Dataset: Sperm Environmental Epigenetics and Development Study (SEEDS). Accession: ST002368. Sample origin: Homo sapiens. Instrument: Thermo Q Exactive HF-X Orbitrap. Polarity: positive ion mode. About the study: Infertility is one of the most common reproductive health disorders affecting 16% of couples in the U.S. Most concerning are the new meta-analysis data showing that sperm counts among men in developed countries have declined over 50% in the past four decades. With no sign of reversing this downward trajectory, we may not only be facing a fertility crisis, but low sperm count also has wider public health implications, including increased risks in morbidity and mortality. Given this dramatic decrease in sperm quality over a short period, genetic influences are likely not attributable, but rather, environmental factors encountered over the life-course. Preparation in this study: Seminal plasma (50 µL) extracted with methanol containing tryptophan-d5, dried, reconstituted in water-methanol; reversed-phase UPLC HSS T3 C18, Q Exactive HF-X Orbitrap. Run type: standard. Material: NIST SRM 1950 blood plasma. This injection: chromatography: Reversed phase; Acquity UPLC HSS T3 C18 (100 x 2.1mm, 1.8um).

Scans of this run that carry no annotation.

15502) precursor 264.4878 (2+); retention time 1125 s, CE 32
strong (>30%): 227.452 234.459 236.456
medium (5-30%): 96.937 128.964 146.974 203.881 218.447 220.444 220.944 227.952 229.451 234.960 236.957 241.859 243.464 289.917
weak (<5%): 74.937 114.948 144.958 201.005 201.863 208.882 209.877 210.877 211.438 217.863 218.866 218.954 225.456 226.957 229.952 233.964 243.966 271.908 290.919

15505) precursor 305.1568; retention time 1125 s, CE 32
strong (>30%): 202.873 218.868 220.884 305.158
medium (5-30%): 51.940 67.935 84.938 201.866 203.880 216.890 217.857 219.875 221.885 230.867 232.882 234.899 242.906 290.963
weak (<5%): 68.943 83.930 102.948 144.959 183.856 184.863 185.871 200.859 204.884 220.832 236.878 248.875 272.953 276.852 276.948 277.852 291.964 294.955

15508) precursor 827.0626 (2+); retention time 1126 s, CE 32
strong (>30%): 184.074 502.330 504.345 506.361 526.332
medium (5-30%): 125.000 163.016 181.025 341.305 363.985 447.286 478.328 503.334 505.350 507.364 522.242 524.265 525.267 527.334 530.360 603.536 604.539 627.536 843.518 867.527 1127.792 1128.771 1147.765 1148.757 1149.758 1151.787
weak (<5%): 628.540 684.932 1126.811 1150.792 1152.747

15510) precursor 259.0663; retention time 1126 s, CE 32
strong (>30%): 185.030 215.040 245.050
medium (5-30%): 67.935 167.020 183.016 197.030 201.025 201.868 218.868 219.875 220.882 227.045
weak (<5%): 83.930 86.097 102.949 119.950 170.120 202.874 203.880 212.975 213.025 231.037

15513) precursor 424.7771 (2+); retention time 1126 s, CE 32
strong (>30%): 343.195 506.360
medium (5-30%): 86.096 125.000 163.016 184.074 344.198 365.192 447.284 507.363
weak (<5%): 69.013 101.491 126.337 185.079 203.880 212.147 361.204 506.518

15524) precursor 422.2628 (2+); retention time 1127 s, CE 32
strong (>30%): 86.096 338.165 506.361
medium (5-30%): 125.000 163.016 170.995 171.993 184.074 185.012 186.011 189.004 190.004 225.041 226.043 239.058 337.167 339.167 447.284 502.329 507.362
weak (<5%): 67.054 71.073 71.086 81.070 95.086 131.000 153.022 155.962 167.037 174.990 181.026 181.054 199.028 240.057 335.160 336.160

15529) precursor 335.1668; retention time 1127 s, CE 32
strong (>30%): 335.169
medium (5-30%): 303.215 321.227 331.134 333.151
weak (<5%): 55.935 72.937 81.070 90.948 95.087 126.984 128.965 151.021 174.990 178.979 185.013 189.006 200.880 215.051 216.876 218.888 227.050 237.058 241.063 243.072 251.062 255.073 279.097 281.101 283.116 285.134 288.972 303.143 306.984 321.311 329.126

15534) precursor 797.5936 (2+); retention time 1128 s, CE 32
strong (>30%): 184.073 502.329
medium (5-30%): 125.000 146.982 185.077 503.331 506.361 625.517 749.508 786.603 797.587 808.583 809.580
weak (<5%): 163.017 443.256 507.364 603.537 614.514 626.520 738.499 750.515 787.611 1092.847 1093.848

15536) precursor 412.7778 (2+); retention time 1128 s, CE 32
strong (>30%): 319.195 506.362
medium (5-30%): 86.097 125.000 163.015 184.073 320.197 337.206 341.234 447.286 507.362
weak (<5%): 71.073 71.087 85.101 100.112 105.034 181.027 301.141 323.222 338.205 351.223 361.182 412.775 464.355 502.327 581.084

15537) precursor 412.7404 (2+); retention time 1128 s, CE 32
strong (>30%): 319.195 337.205 506.361
medium (5-30%): 86.097 125.000 163.016 184.074 320.198 341.236 351.221 447.285 502.326 507.363
weak (<5%): 71.085 82.726 100.113 181.025 270.641 271.791 301.136 302.819 323.224 338.212 361.178

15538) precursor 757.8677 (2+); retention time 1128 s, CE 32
strong (>30%): 184.074
medium (5-30%): 125.001 598.891 757.869
weak (<5%): 184.102 185.077 594.900 596.893 612.894 916.832

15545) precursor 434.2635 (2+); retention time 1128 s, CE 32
strong (>30%): 86.097 184.073 506.361
medium (5-30%): 71.085 81.070 95.085 104.106 125.000 155.961 163.016 181.023 185.076 229.039 240.098 262.252 295.025 362.164 424.783 425.284 447.282 507.364
weak (<5%): 67.054 71.074 83.085 97.100 167.003 169.018 185.011 189.005 203.021 211.027 223.027 224.024 296.155 361.169 390.847

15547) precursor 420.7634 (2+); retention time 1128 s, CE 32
strong (>30%): 86.096 334.169 335.167 506.361
medium (5-30%): 125.000 163.015 184.074 303.215 321.229 333.152 336.171 339.200 357.208 447.283 502.331 507.365
weak (<5%): 71.073 71.086 81.070 95.086 181.026 237.060 331.137 337.181 338.199 503.331 506.493

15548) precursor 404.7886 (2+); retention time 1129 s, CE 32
strong (>30%): 303.216 321.228 506.361
medium (5-30%): 86.096 125.000 163.014 304.220 322.230 335.242 447.291 507.366
weak (<5%): 56.766 57.070 71.073 71.085 100.943 110.313 149.549 181.026 184.074 240.099 321.314 339.238 343.270 358.212 361.278 499.309 502.324 506.190

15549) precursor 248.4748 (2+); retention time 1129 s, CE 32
strong (>30%): 146.975 159.065 220.443 227.452 227.954 236.459
medium (5-30%): 56.309 60.852 71.893 96.938 99.044 114.949 116.985 128.965 188.021 189.008 202.443 216.020 220.044 220.946 229.450 233.152 234.031 235.015 236.958 289.920

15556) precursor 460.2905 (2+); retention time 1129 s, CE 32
strong (>30%): 337.168 506.359
medium (5-30%): 64.629 86.097 125.001 163.015 184.075 189.007 203.023 265.001 338.166 339.159 401.405 402.965 447.284 502.320 507.369

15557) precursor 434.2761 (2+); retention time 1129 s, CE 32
strong (>30%): 86.096 184.073 506.360
medium (5-30%): 95.086 125.000 163.015 185.077 259.000 262.252 362.164 424.781 425.283 447.282 507.369
weak (<5%): 81.070 104.107 109.101 147.954 155.962 177.021 181.027 217.315 229.031 240.100 277.009 295.024 297.190 302.779 368.848 506.193

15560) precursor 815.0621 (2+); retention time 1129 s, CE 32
strong (>30%): 502.329 506.361
medium (5-30%): 125.000 163.016 184.073 363.985 443.256 503.333 507.364 520.233 524.264 525.265 558.249 603.535 604.538 843.521 1122.777 1126.802 1127.787
weak (<5%): 181.025 447.287 504.340 521.232 526.260 562.283 672.925 966.521 1025.582 1123.762 1124.761 1128.765

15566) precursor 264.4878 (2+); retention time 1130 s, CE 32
strong (>30%): 227.451 227.952 234.459 236.457
medium (5-30%): 96.938 128.964 146.975 209.882 218.446 220.444 220.945 226.957 229.449 229.953 234.960 236.954 241.862 243.465 243.966 271.911 289.918
weak (<5%): 57.936 74.938 99.081 102.949 106.960 114.948 144.958 203.881 208.883 210.880 217.861 218.869 219.876 225.455 290.919

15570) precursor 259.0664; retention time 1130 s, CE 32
strong (>30%): 215.040 245.051
medium (5-30%): 67.935 167.020 183.014 185.030 197.029 201.026 201.867 218.868 219.875 220.885 227.046
weak (<5%): 51.940 83.931 95.085 102.947 114.947 131.003 144.959 170.117 202.876 203.882 213.028 215.088 245.109

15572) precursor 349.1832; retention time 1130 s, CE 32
strong (>30%): 349.184
medium (5-30%): 200.879 216.874 218.892 302.947 320.960
weak (<5%): 139.015 214.895 217.880 218.934 272.981 334.961 338.964

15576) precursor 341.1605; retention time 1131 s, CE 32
strong (>30%): 174.990 192.999 204.873 312.930 324.952 341.158
medium (5-30%): 67.936 72.936 100.113 161.010 171.031 178.985 189.005 202.876 203.877 207.015 215.022 217.036 220.872 222.884 229.037 243.052 281.250 294.957 302.794 306.946 326.953 330.944 337.125 339.148

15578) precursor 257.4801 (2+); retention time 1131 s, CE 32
strong (>30%): 125.027 180.961 194.976 196.956 202.887 210.972 217.883 218.883
medium (5-30%): 51.940 67.935 82.933 87.080 140.069 145.967 146.974 166.947 182.941 184.878 197.959 199.878 203.882 212.988 214.967 216.899 219.880 220.443 224.989 227.454 228.983 236.459 243.000 244.002 295.612 302.797

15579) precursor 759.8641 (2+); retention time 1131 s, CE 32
strong (>30%): 184.073
medium (5-30%): 185.077 598.891
weak (<5%): 125.000 439.915 599.892

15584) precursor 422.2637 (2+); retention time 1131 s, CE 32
strong (>30%): 86.096 184.073 338.166 506.361
medium (5-30%): 125.000 155.963 163.016 170.996 171.993 174.990 185.011 189.006 190.005 225.042 239.058 337.170 339.168 447.284 502.328 507.365
weak (<5%): 71.073 71.086 81.070 85.102 95.085 109.101 153.021 181.024 186.009 199.027 203.021 211.028 226.041 240.055 335.155 336.160

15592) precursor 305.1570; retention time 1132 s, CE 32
strong (>30%): 202.874 218.868 220.884 305.158
medium (5-30%): 51.940 67.935 84.938 201.865 203.880 216.890 217.856 219.875 221.885 230.867 232.884 234.899 242.906 290.963
weak (<5%): 68.943 96.937 102.948 144.958 183.857 184.861 185.871 200.854 204.882 215.882 236.879 248.877 272.951 276.853 276.946 277.851 291.962 294.957

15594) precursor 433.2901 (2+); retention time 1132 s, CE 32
strong (>30%): 184.074
medium (5-30%): 86.096 125.001 256.005 262.252 359.170 423.786 424.282 424.784 433.293 506.363
weak (<5%): 67.054 81.070 104.108 163.015 181.054 185.077 259.002 263.256 274.997 404.921 507.360 682.505

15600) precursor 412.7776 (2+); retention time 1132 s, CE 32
strong (>30%): 301.141 319.194 337.205 506.361
medium (5-30%): 71.086 86.096 90.011 91.054 100.112 105.034 125.001 163.015 171.005 179.866 184.074 189.013 302.783 313.044 320.195 361.177 464.349 502.333 507.366 532.994 669.001

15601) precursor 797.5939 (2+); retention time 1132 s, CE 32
strong (>30%): 184.074 797.589
medium (5-30%): 125.000 146.982 185.077 592.540 614.520 738.514
weak (<5%): 186.078 502.332 808.583

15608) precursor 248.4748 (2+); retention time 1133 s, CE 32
strong (>30%): 159.065 188.021 220.444 227.451 236.458
medium (5-30%): 72.938 96.938 97.937 99.044 114.948 115.076 116.984 128.965 146.975 147.991 152.987 189.006 193.998 202.030 203.026 203.879 208.881 216.091 217.015 220.946 227.953 229.449 229.950 233.153 234.028 234.459 235.017 236.959 271.908 289.916 302.781

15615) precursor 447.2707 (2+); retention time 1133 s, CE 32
strong (>30%): 86.097 184.074 506.361
medium (5-30%): 95.086 125.001 155.962 163.016 174.990 181.025 184.109 189.006 190.005 388.182 507.356 532.376 552.349
weak (<5%): 71.073 83.085 85.101 91.054 104.107 131.001 140.985 155.002 169.977 170.996 175.987 185.011 186.009 191.002 191.039 203.026 360.205 508.369 553.341 813.107

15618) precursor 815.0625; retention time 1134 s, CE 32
strong (>30%): 184.073
medium (5-30%): 86.096 125.000 185.077 186.078 502.330 506.363
weak (<5%): 60.081 104.107 146.982 163.015 464.352 503.328

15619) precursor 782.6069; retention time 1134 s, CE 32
strong (>30%): 184.073
medium (5-30%): 86.096 125.000 146.982 599.503
weak (<5%): 577.525 723.497

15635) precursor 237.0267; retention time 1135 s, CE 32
strong (>30%): 106.944 108.959 223.064
medium (5-30%): 71.049 73.047 76.933 93.935 94.943 107.051 116.983 120.961 122.974 126.970 132.978 148.972 150.990 158.993 160.975 161.010 177.004 191.019 205.003 207.067 209.033 222.954
weak (<5%): 60.938 77.941 85.064 90.976 101.096 131.000 173.010 178.984 189.007 190.987 223.012

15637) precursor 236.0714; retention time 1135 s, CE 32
strong (>30%): 107.961 108.959 125.971 174.006 176.023
medium (5-30%): 51.940 67.935 75.935 83.930 86.096 89.951 90.977 101.940 104.948 105.034 106.944 106.964 118.943 119.952 121.977 127.968 130.944 132.960 144.960 146.011 155.995 175.998 181.926 189.957 190.039 193.997 198.930 207.968 208.046 221.956 222.028

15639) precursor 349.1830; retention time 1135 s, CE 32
strong (>30%): 349.183
medium (5-30%): 200.879 218.892 272.981 302.945 320.960
weak (<5%): 64.977 139.016 199.873 215.021 216.873 217.879 268.991 302.785 303.962

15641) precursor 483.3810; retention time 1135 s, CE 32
strong (>30%): 453.370
medium (5-30%): 451.352 452.366 455.926
weak (<5%): 203.881 224.002 303.795 344.050 420.852 453.225

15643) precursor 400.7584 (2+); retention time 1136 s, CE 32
strong (>30%): 86.096 311.296 462.334
medium (5-30%): 67.054 74.096 81.070 83.086 95.086 125.001 131.001 157.019 170.996 174.990 184.074 185.011 189.006 190.007 195.069 199.027 203.024 217.037 312.298 335.162 337.177 338.184 339.187 340.184 365.403 372.415 463.334
weak (<5%): 57.070 167.034

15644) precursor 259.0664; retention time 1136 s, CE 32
strong (>30%): 215.040 245.051
medium (5-30%): 51.940 67.935 167.020 183.015 185.030 197.030 201.025 201.865 203.881 218.867 219.876 227.047
weak (<5%): 58.065 83.930 84.938 102.948 144.959 153.007 170.119 171.013 182.959 185.062 189.006 202.880 212.973 213.025 215.082 220.882 231.034

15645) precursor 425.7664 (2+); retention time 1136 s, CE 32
strong (>30%): 86.096 184.073 361.183 365.194 462.333 490.365
medium (5-30%): 67.054 69.070 81.069 83.085 93.070 95.015 95.085 97.101 104.107 111.115 125.000 153.022 207.065 281.133 319.192 360.181 463.328 464.351 491.377 626.339
weak (<5%): 105.068
